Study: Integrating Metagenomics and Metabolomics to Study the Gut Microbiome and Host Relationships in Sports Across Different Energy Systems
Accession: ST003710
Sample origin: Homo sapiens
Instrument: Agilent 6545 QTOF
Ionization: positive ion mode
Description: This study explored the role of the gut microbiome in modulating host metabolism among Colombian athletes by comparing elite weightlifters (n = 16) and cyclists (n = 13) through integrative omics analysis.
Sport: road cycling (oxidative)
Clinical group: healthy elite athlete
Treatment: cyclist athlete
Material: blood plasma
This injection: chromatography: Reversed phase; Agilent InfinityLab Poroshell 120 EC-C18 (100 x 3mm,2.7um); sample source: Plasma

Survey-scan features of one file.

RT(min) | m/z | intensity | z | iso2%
15.91 | 779.577 | 1.7e3 | - | -
15.93 | 422.304 | 7.4e3 | - | -
15.93 | 565.406 | 6.9e3 | 1 | -
15.93 | 360.324 | 5.7e3 | - | -
15.93 | 322.319 | 4.6e3 | - | -
15.93 | 282.280 | 3.3e3 | - | -
15.93 | 212.202 | 2.9e3 | - | -
15.93 | 142.123 | 2.9e3 | - | -
15.93 | 254.249 | 2.8e3 | - | -
15.93 | 730.596 | 2.5e3 | - | -
15.93 | 170.154 | 2.3e3 | - | -
15.93 | 865.527 | 2.2e3 | - | -
15.93 | 861.618 | 2.0e3 | - | -
15.93 | 755.612 | 1.8e3 | - | -
15.93 | 296.296 | 1.6e3 | - | -
15.95 | 226.217 | 4.4e3 | - | -
15.95 | 69.070 | 3.4e3 | - | -
15.95 | 184.170 | 3.2e3 | - | -
15.95 | 198.186 | 3.0e3 | - | -
15.95 | 822.485 | 2.5e3 | - | -
15.95 | 627.536 | 2.1e3 | - | -
15.95 | 57.935 | 2.1e3 | - | -
15.95 | 149.133 | 2.0e3 | - | -
15.95 | 748.581 | 1.8e3 | - | -
15.95 | 850.618 | 1.6e3 | - | -
15.96 | 822.634 | 6.6e3 | - | -
15.96 | 403.359 | 3.3e3 | - | -
15.96 | 501.395 | 3.1e3 | - | -
15.96 | 824.649 | 3.0e3 | - | -
15.98 | 279.232 | 8.1e3 | - | -
15.98 | 840.639 | 2.6e3 | - | -
16.00 | 253.253 | 8.4e3 | - | -
16.00 | 207.174 | 7.6e3 | - | -
16.00 | 557.456 | 7.5e3 | 1 | -
16.00 | 317.269 | 7.4e3 | - | -
16.00 | 299.258 | 6.8e3 | - | -
16.00 | 734.613 | 3.0e3 | - | -
16.00 | 105.070 | 2.6e3 | - | -
16.00 | 119.085 | 2.5e3 | - | -
16.00 | 81.070 | 2.5e3 | - | -
16.00 | 391.344 | 2.4e3 | - | -
16.00 | 719.538 | 1.8e3 | - | -
16.00 | 680.484 | 1.7e3 | - | -
16.00 | 518.393 | 1.5e3 | - | -
16.01 | 123.117 | 2.3e3 | - | -
16.01 | 177.113 | 1.9e3 | - | -
16.01 | 721.554 | 1.7e3 | - | -
16.01 | 402.358 | 1.4e3 | - | -
16.03 | 723.507 | 3.2e3 | - | -
16.03 | 281.051 | 1.8e3 | - | -
16.05 | 612.557 | 4.3e3 | - | -
16.05 | 700.523 | 3.9e3 | - | -
16.05 | 757.673 | 1.7e3 | - | -
16.05 | 800.036 | 1.7e3 | - | -
16.05 | 722.558 | 1.5e3 | - | -
16.08 | 284.296 | 6.3e3 | - | -
16.08 | 751.551 | 2.9e3 | - | -
16.08 | 415.358 | 2.5e3 | - | -
16.08 | 837.674 | 1.9e3 | - | -
16.08 | 336.327 | 1.5e3 | - | -
16.09 | 491.371 | 6.2e3 | 1 | -
16.09 | 747.608 | 6.2e3 | 1 | -
16.09 | 433.368 | 5.3e3 | - | -
16.09 | 614.600 | 4.5e3 | - | -
16.09 | 822.595 | 4.2e3 | 1 | -
16.09 | 121.028 | 2.5e3 | - | -
16.09 | 451.378 | 2.4e3 | - | -
16.09 | 283.263 | 1.9e3 | - | -
16.09 | 749.554 | 1.9e3 | - | -
16.09 | 850.610 | 1.8e3 | - | -
16.09 | 802.619 | 1.8e3 | - | -
16.09 | 117.091 | 1.7e3 | - | -
16.09 | 77.941 | 1.6e3 | - | -
16.09 | 575.503 | 1.6e3 | - | -
16.11 | 339.183 | 8.5e3 | - | -
16.11 | 848.553 | 8.0e3 | - | -
16.11 | 858.600 | 7.0e3 | 1 | -
16.11 | 767.538 | 6.7e3 | - | -
16.11 | 778.537 | 5.8e3 | - | -
16.11 | 857.586 | 5.8e3 | - | -
16.11 | 656.497 | 5.1e3 | - | -
16.11 | 447.347 | 4.8e3 | - | -
16.11 | 860.614 | 4.3e3 | - | -
16.11 | 844.623 | 3.2e3 | 1 | -
16.11 | 441.298 | 3.2e3 | - | -
16.11 | 533.457 | 3.0e3 | - | -
16.11 | 740.543 | 2.8e3 | - | -
16.11 | 826.560 | 2.7e3 | - | -
16.11 | 766.655 | 2.7e3 | - | -
16.11 | 842.604 | 2.6e3 | - | -
16.11 | 791.627 | 2.6e3 | - | -
16.11 | 1096.749 | 2.4e3 | - | -
16.11 | 597.509 | 2.4e3 | - | -
16.11 | 803.541 | 2.3e3 | - | -
16.11 | 617.476 | 2.2e3 | - | -
16.11 | 589.445 | 2.2e3 | - | -
16.11 | 850.665 | 2.2e3 | - | -
16.11 | 580.502 | 2.1e3 | - | -
16.11 | 852.269 | 2.1e3 | - | -
16.11 | 844.581 | 1.8e3 | - | -
16.11 | 547.435 | 1.7e3 | - | -
16.11 | 950.479 | 1.6e3 | - | -
16.13 | 833.648 | 7.4e3 | - | -
16.13 | 854.573 | 7.2e3 | 1 | -
16.13 | 814.573 | 7.0e3 | 1 | -
16.13 | 593.478 | 6.8e3 | - | -
16.13 | 753.586 | 5.7e3 | - | -
16.13 | 615.460 | 4.6e3 | - | -
16.13 | 752.520 | 4.5e3 | 1 | -
16.13 | 816.627 | 4.4e3 | - | -
16.13 | 752.560 | 4.0e3 | - | -
16.13 | 71.086 | 3.9e3 | - | -
16.13 | 467.375 | 3.7e3 | - | -
16.13 | 850.561 | 3.3e3 | - | -
16.13 | 778.575 | 3.0e3 | - | -
16.13 | 829.685 | 2.7e3 | 1 | -
16.13 | 826.568 | 2.3e3 | - | -
16.13 | 111.117 | 1.8e3 | - | -
16.13 | 149.058 | 1.6e3 | - | -
16.14 | 848.650 | 2.8e3 | - | -
16.14 | 721.593 | 2.6e3 | - | -
16.14 | 107.086 | 2.4e3 | - | -
16.14 | 742.646 | 1.8e3 | - | -
16.16 | 756.629 | 4.0e3 | - | -
16.16 | 717.558 | 3.0e3 | - | -
16.16 | 775.646 | 1.9e3 | - | -
16.16 | 399.251 | 1.7e3 | - | -
16.18 | 612.470 | 6.1e3 | - | -
16.18 | 405.373 | 5.6e3 | - | -
16.18 | 823.639 | 4.0e3 | - | -
16.19 | 758.322 | 2.9e3 | - | -
16.19 | 406.377 | 2.8e3 | - | -
16.19 | 805.614 | 2.2e3 | - | -
16.19 | 62.929 | 1.4e3 | - | -
16.21 | 800.615 | 4.1e3 | - | -
16.21 | 57.935 | 1.9e3 | - | -
16.21 | 587.457 | 1.5e3 | - | -
16.23 | 766.534 | 7.3e3 | - | -
16.23 | 677.559 | 2.2e3 | - | -
16.23 | 857.719 | 2.2e3 | - | -
16.23 | 393.322 | 1.9e3 | - | -
16.23 | 675.509 | 1.6e3 | - | -
16.24 | 558.474 | 7.5e3 | - | -
16.24 | 317.269 | 6.2e3 | - | -
16.24 | 568.443 | 5.2e3 | - | -
16.24 | 263.237 | 4.8e3 | - | -
16.24 | 623.455 | 4.7e3 | 2 | -
16.24 | 253.253 | 4.3e3 | - | -
16.24 | 97.101 | 2.6e3 | - | -
16.24 | 772.522 | 1.9e3 | - | -
16.24 | 127.148 | 1.9e3 | - | -
16.24 | 497.385 | 1.8e3 | - | -
16.24 | 589.446 | 1.7e3 | - | -
16.24 | 119.086 | 1.4e3 | - | -
16.26 | 590.453 | 4.7e3 | - | -
16.26 | 774.660 | 2.6e3 | - | -
16.26 | 756.646 | 2.2e3 | - | -
16.26 | 800.577 | 1.8e3 | - | -
16.28 | 159.065 | 7.7e3 | - | -
16.28 | 804.596 | 3.6e3 | - | -
16.28 | 441.320 | 3.3e3 | - | -
16.28 | 719.575 | 3.0e3 | - | -
16.28 | 177.112 | 2.3e3 | - | -
16.28 | 755.584 | 1.8e3 | - | -
16.28 | 580.502 | 1.4e3 | - | -
16.29 | 495.405 | 6.2e3 | 1 | -
16.29 | 309.280 | 4.3e3 | - | -
16.29 | 477.395 | 3.4e3 | - | -
16.29 | 723.509 | 2.9e3 | - | -
16.29 | 635.485 | 2.9e3 | - | -
16.29 | 802.538 | 2.6e3 | - | -
16.29 | 541.448 | 2.3e3 | - | -
16.29 | 369.429 | 2.1e3 | - | -
16.29 | 948.495 | 1.5e3 | - | -
16.31 | 524.418 | 5.8e3 | - | -
16.31 | 452.395 | 2.5e3 | - | -
16.31 | 77.941 | 2.4e3 | - | -
16.31 | 791.620 | 2.4e3 | - | -
16.31 | 539.433 | 2.2e3 | - | -
16.31 | 601.474 | 1.8e3 | - | -
16.31 | 732.695 | 1.7e3 | - | -
16.33 | 284.296 | 7.2e3 | - | -
16.33 | 576.472 | 4.4e3 | - | -
16.33 | 800.671 | 3.7e3 | - | -
16.33 | 764.638 | 1.5e3 | - | -
16.33 | 123.117 | 1.4e3 | - | -
16.34 | 754.572 | 3.6e3 | - | -
16.34 | 658.524 | 2.5e3 | - | -
16.34 | 839.669 | 2.2e3 | - | -
16.34 | 837.672 | 2.1e3 | - | -
16.34 | 719.584 | 2.0e3 | - | -
16.36 | 839.636 | 5.7e3 | - | -
16.36 | 805.602 | 2.5e3 | - | -
16.38 | 850.270 | 6.2e3 | - | -
16.38 | 480.390 | 5.7e3 | - | -
16.38 | 642.631 | 4.4e3 | 1 | -
16.38 | 815.691 | 3.9e3 | 1 | -
16.38 | 753.576 | 2.9e3 | - | -
16.38 | 920.470 | 2.4e3 | - | -
16.38 | 558.460 | 1.8e3 | - | -
